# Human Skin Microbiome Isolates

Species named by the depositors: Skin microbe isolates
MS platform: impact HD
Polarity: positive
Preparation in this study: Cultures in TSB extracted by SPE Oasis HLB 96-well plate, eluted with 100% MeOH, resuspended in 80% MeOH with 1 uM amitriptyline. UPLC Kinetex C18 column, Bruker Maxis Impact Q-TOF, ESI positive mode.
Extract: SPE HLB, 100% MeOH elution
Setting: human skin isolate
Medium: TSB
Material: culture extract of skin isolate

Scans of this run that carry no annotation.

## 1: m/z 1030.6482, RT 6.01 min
msms <- data.frame(productMz = c(707.4405, 786.4664, 1030.6486),
  height = c(72, 54, 10000))

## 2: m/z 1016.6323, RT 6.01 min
msms <- data.frame(productMz = c(98.9583, 154.9862, 173.0023, 299.0378, 324.2021, 342.2061, 437.3011, 455.2917, 556.3581, 568.4023, 569.3991, 681.4526, 681.4857, 685.4442, 693.4021, 699.4694, 909.5859, 1012.6689, 1013.6431, 1016.6320),
  height = c(79, 50, 55, 59, 52, 168, 71, 82, 51, 114, 91, 63, 64, 53, 55, 138, 57, 66, 56, 10000))

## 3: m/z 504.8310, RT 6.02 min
msms <- data.frame(productMz = c(86.0695, 97.0755, 102.0298, 130.0280, 195.1545, 199.1638, 201.1058, 227.1606, 243.1200, 283.1848, 296.2072, 324.2068, 326.2282, 328.1767, 389.2414, 441.2625, 441.3076, 459.3146, 485.2962, 501.3700, 502.3780, 503.3092),
  height = c(644, 638, 988, 1108, 957, 1041, 1277, 1536, 644, 512, 1120, 1361, 482, 710, 729, 554, 782, 1060, 1078, 2017, 2257, 10000))

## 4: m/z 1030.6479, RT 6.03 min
msms <- data.frame(productMz = c(707.4290, 786.4621, 917.5607, 1030.6477),
  height = c(76, 60, 54, 10000))

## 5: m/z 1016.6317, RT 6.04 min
msms <- data.frame(productMz = c(86.0683, 199.1627, 227.1610, 229.1029, 245.1720, 299.0388, 324.2068, 342.1953, 437.2990, 455.2877, 473.2915, 540.3759, 550.3825, 568.3934, 570.3340, 586.3763, 681.4755, 699.4662, 796.5148, 909.5928, 1004.6630, 1016.6315),
  height = c(334, 292, 279, 375, 218, 226, 560, 547, 412, 834, 322, 183, 382, 909, 181, 209, 319, 1776, 216, 556, 298, 10000))

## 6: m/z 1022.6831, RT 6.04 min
msms <- data.frame(productMz = c(86.0697, 199.1642, 227.1597, 324.2069, 342.1951, 360.2036, 437.2984, 455.2899, 456.2873, 550.3829, 568.3906, 569.3947, 586.3838, 681.4797, 683.4230, 699.4677, 700.4708, 796.5087, 909.5974, 1004.6689, 1018.6397, 1022.6816),
  height = c(1467, 1578, 3267, 2472, 4036, 1405, 2576, 6313, 1517, 1942, 4690, 1486, 1415, 2396, 1425, 10000, 4275, 1550, 2347, 1425, 1461, 9189))

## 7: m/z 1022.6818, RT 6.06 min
msms <- data.frame(productMz = c(86.0694, 199.1632, 227.1602, 229.1035, 245.1729, 324.2086, 342.1945, 437.2938, 441.2655, 455.2854, 550.3844, 568.3874, 586.3814, 681.4755, 685.4503, 686.4560, 699.4667, 700.4669, 796.5104, 909.5942, 910.5991, 1022.6813),
  height = c(2395, 2046, 3960, 1973, 1882, 2559, 3970, 2172, 1841, 5454, 1660, 3882, 1792, 2477, 4177, 1328, 7969, 2859, 1362, 2676, 1495, 10000))

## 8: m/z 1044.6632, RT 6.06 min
msms <- data.frame(productMz = c(127.0155, 173.0021, 182.9851, 225.0023, 299.0400, 317.0519, 328.1789, 441.2681, 443.0912, 459.2229, 467.3430, 468.3463, 469.3460, 581.4315, 686.4554, 687.4581, 689.3871, 703.4113, 1040.6304, 1041.6339, 1042.6519, 1044.6642),
  height = c(95, 254, 109, 83, 272, 132, 82, 132, 151, 102, 77, 97, 81, 113, 88, 84, 107, 115, 101, 177, 92, 10000))

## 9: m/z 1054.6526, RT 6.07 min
msms <- data.frame(productMz = c(227.1594, 245.1179, 328.1760, 352.2408, 370.2487, 378.1626, 441.2652, 459.2212, 465.3304, 483.3393, 572.3136, 590.3196, 596.4288, 614.3856, 685.3930, 703.4080, 704.4109, 705.4084, 941.5678, 1036.6405, 1052.6331, 1054.6494),
  height = c(1228, 1160, 1617, 2900, 1462, 996, 1998, 2922, 1870, 2360, 1121, 1064, 1473, 1312, 1075, 10000, 3799, 1545, 984, 1036, 5317, 6719))

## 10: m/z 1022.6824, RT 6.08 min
msms <- data.frame(productMz = c(86.0692, 199.1638, 227.1605, 229.1038, 245.1721, 328.1771, 338.2236, 342.1941, 356.2355, 360.2041, 441.2660, 451.3124, 469.3239, 554.3533, 564.3987, 582.4105, 681.4810, 685.4506, 686.4541, 909.5947, 1004.6707, 1022.6811),
  height = c(1208, 1273, 2795, 1362, 1163, 2104, 2275, 1572, 1711, 1195, 4316, 2225, 2866, 1538, 1404, 3159, 1543, 10000, 3765, 1450, 1262, 9185))

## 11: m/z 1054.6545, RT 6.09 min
msms <- data.frame(productMz = c(217.1207, 227.1597, 245.1171, 328.1773, 346.1356, 352.2397, 370.2513, 441.2652, 459.2221, 465.3287, 483.3390, 572.3096, 596.4272, 614.3814, 685.3953, 703.4082, 704.4081, 705.4106, 941.5659, 1044.6632, 1052.6295, 1054.6511),
  height = c(1332, 1185, 1836, 1833, 1168, 2808, 1713, 1978, 3665, 1790, 2242, 1917, 1626, 1181, 1465, 10000, 4192, 1550, 1309, 2135, 3103, 7222))

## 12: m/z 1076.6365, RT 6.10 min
msms <- data.frame(productMz = c(685.4433, 1066.6454, 1067.6522, 1072.6664, 1073.6465, 1074.6199, 1076.6355),
  height = c(86, 208, 99, 111, 116, 230, 10000))

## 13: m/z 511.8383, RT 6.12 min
msms <- data.frame(productMz = c(72.0526, 84.0171, 86.0691, 102.0293, 130.0298, 183.0948, 185.1468, 199.1631, 200.1678, 201.1073, 209.1735, 227.1603, 229.1022, 245.1722, 256.2517, 310.2294, 328.1759, 338.2236, 342.1939, 356.2328, 441.2655, 469.3231),
  height = c(1771, 2544, 8457, 2622, 1824, 1897, 2717, 9775, 1798, 7432, 5059, 10000, 3257, 2891, 3967, 2010, 5308, 5928, 4688, 3862, 3450, 2004))

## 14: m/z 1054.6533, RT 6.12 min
msms <- data.frame(productMz = c(217.1219, 245.1194, 328.1769, 344.1931, 352.2401, 370.2519, 441.2686, 459.2217, 501.2998, 572.3084, 596.4253, 614.3799, 685.4031, 703.4075, 704.4105, 705.4161, 713.4536, 941.5685, 1022.6788, 1044.6699, 1045.6656, 1054.6570),
  height = c(1467, 1935, 1748, 1624, 2834, 1925, 1399, 4170, 1863, 2261, 1354, 2666, 1440, 10000, 3547, 1675, 2340, 1350, 1416, 2568, 1769, 8091))

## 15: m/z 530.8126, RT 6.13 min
msms <- data.frame(productMz = c(86.0682, 132.0801, 359.7168, 362.1925, 362.6935, 372.7261, 373.2244, 373.7286, 408.7186, 409.2197, 409.7270, 417.7219, 418.2253, 451.2655, 465.2621, 474.2695, 474.7691, 475.2705, 475.7734, 510.2566, 511.2591, 530.8128),
  height = c(1252, 535, 670, 2241, 704, 4072, 742, 535, 1624, 877, 911, 1099, 819, 540, 704, 4429, 3018, 1243, 549, 786, 497, 10000))

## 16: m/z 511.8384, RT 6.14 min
msms <- data.frame(productMz = c(84.0174, 86.0693, 102.0294, 130.0269, 185.1470, 199.1630, 200.1664, 201.1069, 209.1738, 213.1439, 227.1600, 229.1035, 245.1744, 256.2505, 283.2493, 310.2277, 328.1787, 329.1792, 338.2220, 342.1935, 356.2353, 441.2651),
  height = c(2883, 10000, 3760, 2213, 2213, 8828, 1659, 5039, 5640, 2086, 8125, 3662, 2164, 1824, 1902, 2834, 4309, 1581, 6396, 3264, 3740, 4094))

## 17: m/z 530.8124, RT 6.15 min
msms <- data.frame(productMz = c(86.0690, 209.1752, 337.2119, 359.7169, 361.6638, 362.1940, 362.6979, 372.7258, 373.2250, 381.7292, 408.7176, 409.2182, 417.7188, 418.2221, 418.7274, 465.2527, 474.2697, 474.7721, 475.2735, 475.7784, 510.2583, 530.8101),
  height = c(1429, 553, 658, 510, 457, 1616, 1711, 2573, 1115, 500, 1982, 2012, 1268, 706, 634, 400, 4934, 1897, 1058, 539, 967, 10000))

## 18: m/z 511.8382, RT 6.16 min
msms <- data.frame(productMz = c(84.0173, 86.0693, 102.0291, 185.1461, 199.1641, 201.1066, 209.1743, 227.1592, 228.1633, 229.1033, 256.2511, 283.2498, 310.2252, 328.1761, 329.1813, 338.2235, 342.1932, 356.2351, 395.2610, 441.2643, 442.2664, 469.3216),
  height = c(2776, 7666, 3711, 2114, 6792, 7271, 7134, 10000, 1831, 5317, 2162, 2722, 2546, 7222, 1847, 5225, 4934, 3845, 2157, 3572, 1772, 2483))

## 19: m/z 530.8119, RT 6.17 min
msms <- data.frame(productMz = c(86.0697, 102.0289, 338.2281, 362.1940, 362.6949, 363.1923, 372.7261, 373.2285, 373.7325, 408.7166, 409.2170, 417.7206, 418.2278, 465.2623, 465.7653, 474.2676, 474.7695, 475.2783, 492.2526, 510.2554, 521.8032, 530.8143),
  height = c(1304, 538, 349, 756, 1047, 383, 2678, 887, 843, 2195, 1434, 1124, 785, 649, 421, 4297, 1619, 605, 344, 765, 664, 10000))

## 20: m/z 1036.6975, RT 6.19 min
msms <- data.frame(productMz = c(86.0690, 227.1613, 338.2256, 342.1931, 360.2063, 441.2664, 451.3124, 455.2825, 469.3232, 582.4112, 596.4280, 685.4515, 686.4554, 695.4948, 699.4662, 700.4708, 923.6118, 924.6205, 1030.6549, 1032.6538, 1033.6530, 1036.6982),
  height = c(1322, 3000, 1404, 2468, 1410, 1791, 1420, 3323, 2456, 1981, 1307, 5737, 2043, 1422, 6680, 2524, 2128, 1296, 1720, 7798, 3530, 10000))

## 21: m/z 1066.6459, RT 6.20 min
msms <- data.frame(productMz = c(685.4438, 717.4279, 724.4726, 729.4126, 753.5493, 1044.6658, 1045.6724, 1046.6584, 1048.6333, 1049.6318, 1050.6537, 1058.6804, 1059.6814, 1060.6890, 1062.6842, 1063.5773, 1063.6984, 1064.6460, 1066.6453),
  height = c(105, 121, 251, 171, 114, 735, 389, 376, 646, 181, 120, 338, 322, 337, 1112, 108, 268, 108, 10000))

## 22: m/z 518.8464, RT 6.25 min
msms <- data.frame(productMz = c(84.0179, 86.0692, 102.0295, 130.0270, 183.0962, 185.1469, 199.1631, 201.1071, 223.1894, 227.1602, 228.1617, 229.1026, 245.1711, 324.2438, 328.1761, 342.1949, 352.2384, 370.2508, 395.2589, 441.2662, 465.3275, 483.3397),
  height = c(2363, 9097, 2961, 1864, 1547, 2396, 7578, 6030, 1666, 10000, 1924, 4358, 1913, 3108, 4502, 3987, 4763, 3037, 1732, 4534, 2341, 2029))

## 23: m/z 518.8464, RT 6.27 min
msms <- data.frame(productMz = c(84.0170, 86.0691, 87.0707, 102.0300, 130.0277, 132.0790, 185.1468, 199.1636, 201.1062, 215.0869, 227.1600, 229.1037, 245.1718, 324.2445, 328.1765, 342.1928, 342.2540, 352.2386, 370.2510, 395.2552, 441.2639, 483.3386),
  height = c(2725, 10000, 1770, 4229, 3528, 1886, 1813, 9287, 6885, 2025, 9683, 4319, 2007, 2805, 7368, 4531, 1831, 6616, 4646, 1929, 3845, 2396))

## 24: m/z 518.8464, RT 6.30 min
msms <- data.frame(productMz = c(84.0171, 86.0692, 102.0304, 130.0280, 183.0956, 199.1628, 201.1058, 205.1784, 223.1886, 227.1606, 229.1037, 245.1716, 324.2439, 328.1773, 342.1945, 352.2394, 353.2468, 370.2517, 395.2550, 441.2634, 465.3257, 483.3401),
  height = c(1936, 10000, 3589, 2886, 1617, 9219, 6548, 1487, 1421, 8301, 4141, 1385, 1647, 6743, 2930, 4619, 1566, 4229, 2096, 4612, 1588, 1748))

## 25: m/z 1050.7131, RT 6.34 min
msms <- data.frame(productMz = c(86.0692, 199.1633, 227.1601, 229.1035, 342.1939, 352.2406, 370.2515, 455.2823, 465.3276, 483.3378, 568.3686, 578.4157, 586.3808, 596.4265, 699.4669, 700.4703, 709.5134, 711.4563, 937.6287, 1046.6703, 1047.6720, 1050.7137),
  height = c(1552, 1376, 3159, 1599, 4072, 2430, 1909, 5371, 2517, 3303, 1832, 1438, 1626, 3669, 10000, 3833, 1914, 1384, 2296, 3025, 1659, 8062))

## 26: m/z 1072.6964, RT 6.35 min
msms <- data.frame(productMz = c(721.4454, 1058.6821, 1059.6824, 1069.6101, 1072.6956),
  height = c(60, 107, 86, 71, 10000))

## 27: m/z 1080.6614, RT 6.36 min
msms <- data.frame(productMz = c(711.3951, 729.4088, 738.4833, 983.6609, 1045.6499, 1058.6727, 1059.6819, 1060.6799, 1062.6495, 1063.6577, 1064.6503, 1072.7004, 1073.7040, 1074.6935, 1076.7097, 1077.7040, 1080.6599),
  height = c(113, 112, 186, 118, 177, 859, 501, 205, 563, 353, 146, 878, 673, 186, 1014, 424, 10000))

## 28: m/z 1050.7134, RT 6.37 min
msms <- data.frame(productMz = c(86.0699, 199.1638, 227.1605, 229.1033, 245.1725, 342.1935, 352.2399, 360.2047, 370.2521, 455.2823, 465.3284, 483.3397, 568.3695, 578.4148, 586.3813, 596.4258, 699.4668, 700.4690, 709.5125, 711.4558, 937.6263, 1050.7128),
  height = c(1460, 1617, 3611, 1776, 1323, 3970, 3394, 1283, 2029, 5830, 2295, 3574, 1971, 1473, 1493, 3557, 10000, 3813, 1719, 1287, 2111, 8999))

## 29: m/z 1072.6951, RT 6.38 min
msms <- data.frame(productMz = c(721.4436, 1058.6801, 1059.6798, 1069.6116, 1072.6938),
  height = c(53, 110, 57, 73, 10000))

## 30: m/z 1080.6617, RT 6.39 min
msms <- data.frame(productMz = c(729.4174, 738.4792, 739.4785, 983.6694, 1044.6415, 1058.6897, 1059.6809, 1060.6814, 1062.6426, 1063.6584, 1072.6960, 1073.7029, 1075.7084, 1076.7050, 1077.6914, 1078.6597, 1078.7195, 1080.6602),
  height = c(134, 205, 91, 98, 156, 578, 272, 200, 394, 356, 352, 180, 133, 278, 370, 96, 87, 10000))

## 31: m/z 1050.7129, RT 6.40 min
msms <- data.frame(productMz = c(86.0695, 199.1642, 227.1608, 229.1033, 342.1937, 352.2393, 441.2659, 455.2830, 465.3296, 483.3390, 497.3553, 596.4256, 610.4417, 685.4511, 686.4532, 699.4669, 700.4711, 709.5149, 937.6274, 1032.7047, 1046.6707, 1050.7130),
  height = c(1816, 2130, 3865, 2084, 3794, 2063, 2883, 4453, 1667, 2272, 1929, 2439, 1884, 6494, 2203, 6567, 2466, 2073, 2585, 1689, 1952, 10000))

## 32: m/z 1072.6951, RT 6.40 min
msms <- data.frame(productMz = c(707.4309, 1058.6774, 1059.6798, 1060.6829, 1069.6166, 1070.6205, 1072.6947),
  height = c(54, 380, 210, 83, 141, 133, 10000))

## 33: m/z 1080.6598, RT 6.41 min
msms <- data.frame(productMz = c(729.4156, 738.4862, 1058.6807, 1059.6753, 1060.6722, 1061.7136, 1062.6570, 1063.6531, 1064.6527, 1072.6980, 1073.7046, 1074.7094, 1076.6489, 1076.7109, 1077.7040, 1080.6619),
  height = c(142, 284, 486, 329, 144, 109, 531, 270, 107, 188, 120, 86, 235, 402, 166, 10000))

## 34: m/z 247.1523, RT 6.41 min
msms <- data.frame(productMz = c(107.0349, 120.0562, 124.0635, 125.0663, 148.0659, 153.0471, 154.0550, 165.0909, 189.0937),
  height = c(891, 2014, 10000, 421, 2979, 399, 609, 703, 410))

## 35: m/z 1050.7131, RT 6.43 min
msms <- data.frame(productMz = c(86.0692, 199.1636, 201.1060, 227.1603, 229.1028, 245.1721, 328.1772, 342.1928, 366.2567, 384.2677, 441.2661, 479.3436, 497.3547, 554.3531, 592.4335, 610.4421, 685.4507, 686.4542, 709.5126, 937.6268, 1032.7034, 1050.7126),
  height = c(1522, 1282, 1266, 3418, 1724, 1163, 2327, 1890, 2412, 2041, 4336, 2290, 2803, 1749, 1509, 3069, 10000, 3877, 1428, 1543, 1309, 8643))

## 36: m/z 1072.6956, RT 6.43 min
msms <- data.frame(productMz = c(1058.6819, 1059.6891, 1069.6141, 1072.6956),
  height = c(137, 89, 64, 10000))

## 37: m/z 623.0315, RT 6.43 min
msms <- data.frame(productMz = c(125.9683, 287.9355, 289.9333, 290.9178, 329.9475, 331.9448, 351.9503, 353.9463, 373.9577, 391.9691, 393.9646, 395.9605, 413.9699, 415.9665, 455.9835, 457.9774, 475.9910, 477.9843, 540.0041, 541.0068, 558.0145, 623.0310),
  height = c(423, 450, 581, 432, 417, 1293, 1089, 466, 513, 430, 2387, 446, 1587, 1298, 1930, 559, 2226, 4042, 10000, 983, 3113, 8632))

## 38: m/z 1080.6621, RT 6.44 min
msms <- data.frame(productMz = c(698.4884, 699.4855, 729.4294, 730.4160, 738.4764, 739.4889, 982.6672, 1044.6433, 1058.6901, 1059.6865, 1060.6881, 1062.6534, 1063.6593, 1064.6503, 1072.6970, 1073.6957, 1074.7234, 1076.7134, 1077.7114, 1078.7123, 1080.6611),
  height = c(104, 90, 103, 106, 220, 100, 148, 137, 419, 272, 249, 508, 407, 143, 360, 295, 141, 668, 275, 125, 10000))

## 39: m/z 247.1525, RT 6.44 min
msms <- data.frame(productMz = c(107.0375, 120.0562, 124.0637, 148.0648, 154.0511, 165.0928),
  height = c(468, 1289, 10000, 1350, 364, 656))

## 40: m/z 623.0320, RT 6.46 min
msms <- data.frame(productMz = c(125.9684, 269.9254, 287.9359, 289.9322, 290.9140, 329.9491, 331.9451, 333.9406, 351.9518, 353.9465, 373.9572, 393.9638, 413.9714, 415.9669, 455.9831, 457.9778, 475.9898, 477.9851, 540.0037, 541.0068, 558.0151, 623.0312),
  height = c(451, 410, 461, 658, 464, 400, 1247, 442, 878, 389, 409, 2124, 1817, 1359, 1874, 676, 2146, 4018, 10000, 953, 3403, 9299))

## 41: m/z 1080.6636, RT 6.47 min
msms <- data.frame(productMz = c(738.4844, 1058.6787, 1059.6737, 1062.6573, 1063.6483, 1064.6377, 1072.6978, 1073.6998, 1074.7021, 1075.6906, 1076.7021, 1077.6890, 1080.6598),
  height = c(163, 636, 478, 622, 540, 185, 1088, 756, 190, 190, 1766, 492, 10000))

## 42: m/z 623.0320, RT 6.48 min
msms <- data.frame(productMz = c(125.9684, 269.9254, 287.9354, 289.9323, 329.9488, 331.9438, 333.9389, 351.9514, 353.9476, 393.9642, 395.9593, 413.9718, 415.9664, 455.9834, 457.9782, 475.9891, 477.9855, 478.9852, 540.0042, 541.0050, 558.0151, 623.0312),
  height = c(433, 444, 523, 652, 412, 1285, 429, 978, 449, 2178, 426, 1547, 1337, 1843, 665, 2335, 3914, 496, 10000, 935, 3195, 7722))

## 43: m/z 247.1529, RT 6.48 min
msms <- data.frame(productMz = c(70.0378, 83.0331, 98.0334, 107.0357, 120.0578, 124.0642, 125.0658, 148.0661, 154.0507, 165.0969),
  height = c(335, 317, 394, 1230, 950, 10000, 629, 1443, 457, 353))

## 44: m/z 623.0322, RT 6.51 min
msms <- data.frame(productMz = c(125.9685, 269.9240, 287.9363, 289.9328, 290.9154, 311.9375, 331.9452, 333.9395, 351.9517, 353.9472, 373.9567, 393.9641, 413.9706, 415.9667, 455.9832, 457.9776, 475.9901, 477.9853, 540.0037, 541.0062, 558.0148, 623.0314),
  height = c(503, 520, 529, 782, 536, 502, 1340, 637, 995, 513, 513, 2899, 1575, 1487, 2204, 721, 2570, 4110, 10000, 938, 3367, 7562))

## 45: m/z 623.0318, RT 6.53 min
msms <- data.frame(productMz = c(125.9686, 269.9250, 287.9355, 289.9324, 290.9177, 329.9475, 331.9452, 351.9531, 353.9474, 373.9571, 393.9639, 413.9709, 415.9668, 455.9830, 457.9785, 475.9902, 477.9859, 478.9824, 540.0041, 541.0073, 558.0151, 623.0317),
  height = c(433, 498, 479, 817, 420, 510, 1248, 885, 518, 405, 2184, 1470, 1269, 2162, 669, 2374, 4161, 444, 10000, 987, 3586, 8611))

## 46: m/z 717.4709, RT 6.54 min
msms <- data.frame(productMz = c(120.9445, 163.9873, 176.9719, 194.9858, 195.9881, 401.2024, 475.2343, 523.4713, 524.4709, 545.4521, 551.5010, 552.5056, 671.4707, 714.5024, 717.4723),
  height = c(522, 311, 379, 10000, 384, 265, 338, 1307, 548, 359, 422, 276, 232, 282, 1143))

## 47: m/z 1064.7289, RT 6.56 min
msms <- data.frame(productMz = c(227.1605, 229.1026, 326.2340, 328.1772, 342.1942, 380.2716, 398.2852, 441.2642, 455.2781, 493.3622, 511.3739, 554.3536, 606.4460, 624.4604, 685.4500, 686.4533, 723.5344, 951.6466, 1046.7233, 1060.6859, 1061.6879, 1064.7274),
  height = c(2734, 1064, 1064, 1743, 1299, 1957, 1748, 4224, 1114, 1758, 2194, 1486, 1624, 2325, 10000, 3655, 1165, 1599, 1219, 2615, 1179, 8228))

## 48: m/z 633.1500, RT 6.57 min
msms <- data.frame(productMz = c(73.0196, 167.0363, 184.8784, 223.0528, 225.0219, 225.0484, 227.0297, 282.0396, 284.9983, 300.0558, 301.0478, 302.0522, 355.0659, 356.0652, 357.0586, 358.0615, 361.0236, 631.3337, 631.4171, 631.4760, 633.1492),
  height = c(190, 166, 166, 310, 174, 340, 194, 194, 296, 194, 286, 162, 273, 160, 589, 190, 150, 196, 162, 190, 10000))

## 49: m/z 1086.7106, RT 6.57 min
msms <- data.frame(productMz = c(1080.6553, 1082.6685, 1086.7111),
  height = c(59, 73, 10000))

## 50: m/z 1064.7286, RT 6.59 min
msms <- data.frame(productMz = c(86.0693, 227.1607, 229.1035, 328.1769, 342.1934, 360.2034, 380.2715, 398.2835, 441.2651, 493.3607, 511.3711, 554.3511, 572.3646, 606.4454, 624.4575, 685.4492, 686.4530, 723.5274, 951.6454, 1046.7163, 1060.6840, 1064.7319),
  height = c(1466, 2720, 1488, 1722, 1311, 1461, 2610, 1530, 4836, 2467, 2236, 1913, 1229, 1200, 3076, 10000, 3999, 1373, 1254, 1423, 1606, 8149))

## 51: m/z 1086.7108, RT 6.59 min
msms <- data.frame(productMz = c(1083.6759, 1086.7103),
  height = c(56, 10000))

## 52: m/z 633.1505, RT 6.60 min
msms <- data.frame(productMz = c(73.0168, 197.0608, 223.0504, 225.0267, 225.0540, 239.0760, 279.1100, 285.9947, 286.9989, 300.0518, 301.0493, 329.2299, 355.0634, 357.0579, 357.2044, 358.0587, 359.0229, 630.4773, 631.3345, 631.4391, 631.5206, 633.1487),
  height = c(428, 422, 472, 627, 522, 583, 416, 428, 596, 466, 540, 938, 764, 782, 447, 459, 615, 664, 745, 863, 503, 10000))

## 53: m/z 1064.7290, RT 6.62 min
msms <- data.frame(productMz = c(199.1647, 227.1599, 229.1034, 245.1711, 328.1789, 342.1945, 380.2709, 398.2858, 441.2654, 493.3606, 511.3710, 606.4464, 624.4558, 685.4514, 686.4545, 687.4606, 705.5126, 965.6786, 1046.7170, 1060.6881, 1061.6835, 1064.7292),
  height = c(1570, 2681, 1237, 1652, 1786, 1343, 2612, 1648, 4792, 1411, 2083, 1306, 3071, 10000, 3381, 1371, 1395, 1208, 1465, 4358, 1990, 7646))

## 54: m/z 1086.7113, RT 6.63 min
msms <- data.frame(productMz = c(551.5026, 606.2939, 1086.7091),
  height = c(199, 180, 10000))

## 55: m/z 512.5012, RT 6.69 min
msms <- data.frame(productMz = c(102.0660, 123.0195, 142.9176, 191.0515, 228.2163, 252.8603, 256.2500, 257.2589, 274.2600, 283.2515, 284.2557, 407.2135, 510.2339, 510.3448, 512.5002),
  height = c(647, 435, 516, 448, 529, 411, 7764, 2097, 746, 10000, 759, 660, 448, 927, 6235))

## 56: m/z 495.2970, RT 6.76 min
msms <- data.frame(productMz = c(123.0211, 184.8690, 209.0632, 221.0993, 229.1386, 239.0766, 493.2204, 493.2565, 493.3201, 495.2961),
  height = c(258, 223, 334, 299, 236, 211, 425, 494, 280, 10000))

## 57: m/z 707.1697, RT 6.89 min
msms <- data.frame(productMz = c(64.9478, 167.0353, 194.9867, 223.0447, 225.0432, 299.0527, 299.2500, 300.2550, 301.0457, 355.0587, 356.0612, 357.0582, 361.0213, 523.4547, 524.4647, 535.4661, 703.5378, 704.4283, 704.4988, 705.3686, 705.5186, 707.1714),
  height = c(124, 125, 169, 229, 235, 259, 127, 121, 151, 205, 131, 279, 184, 149, 116, 249, 130, 122, 119, 198, 207, 10000))

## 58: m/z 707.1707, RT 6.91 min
msms <- data.frame(productMz = c(194.9853, 224.0474, 225.0256, 284.9976, 285.9968, 299.0513, 301.0471, 302.0503, 355.0603, 356.0626, 357.0595, 359.0213, 359.0594, 360.0208, 361.0187, 495.2664, 535.4756, 537.4854, 704.4973, 705.3765, 705.5150, 707.1702),
  height = c(162, 113, 113, 117, 140, 250, 157, 124, 365, 311, 248, 167, 107, 110, 171, 167, 113, 161, 188, 154, 204, 10000))

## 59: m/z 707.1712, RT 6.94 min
msms <- data.frame(productMz = c(162.8859, 184.0559, 194.9834, 225.0293, 299.0475, 299.2487, 355.0673, 356.0628, 357.0604, 361.0206, 437.1945, 495.2587, 523.4722, 537.4744, 663.4505, 664.4625, 703.5427, 704.4988, 705.3154, 705.3862, 705.5059, 707.1702),
  height = c(218, 252, 571, 240, 252, 381, 246, 412, 384, 304, 353, 264, 418, 313, 359, 221, 289, 227, 243, 292, 534, 10000))

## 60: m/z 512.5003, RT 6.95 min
msms <- data.frame(productMz = c(109.0753, 184.8698, 228.2161, 256.2515, 257.2535, 274.2588, 277.1284, 283.2508, 284.2545, 509.3055, 512.4986),
  height = c(374, 540, 848, 10000, 1289, 931, 374, 7817, 831, 606, 3447))

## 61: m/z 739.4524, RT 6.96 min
msms <- data.frame(productMz = c(194.9855, 195.0896, 198.9579, 199.9580, 216.9691, 287.1839, 401.1978, 475.2300, 497.2249, 736.4942, 737.3530, 737.4078, 737.4926, 739.4503),
  height = c(484, 262, 7178, 240, 1020, 568, 422, 280, 892, 987, 430, 357, 739, 10000))

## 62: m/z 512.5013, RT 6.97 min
msms <- data.frame(productMz = c(102.0660, 177.0686, 181.0627, 184.8752, 228.2166, 245.1362, 256.2494, 257.2538, 267.1060, 274.2625, 283.2525, 284.2542, 311.2872, 400.1807, 510.3308, 512.4990),
  height = c(979, 602, 522, 529, 508, 536, 10000, 1189, 1044, 899, 8120, 2495, 870, 747, 747, 3879))

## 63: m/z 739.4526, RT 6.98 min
msms <- data.frame(productMz = c(194.9839, 198.9578, 209.0676, 216.9681, 287.1817, 299.2493, 423.1769, 424.1977, 475.2417, 476.2365, 497.2274, 643.9998, 665.4082, 721.4426, 736.4908, 737.3875, 737.4514, 737.5022, 739.4493),
  height = c(533, 9902, 448, 1525, 882, 364, 782, 388, 812, 374, 877, 369, 518, 334, 1759, 384, 439, 837, 10000))
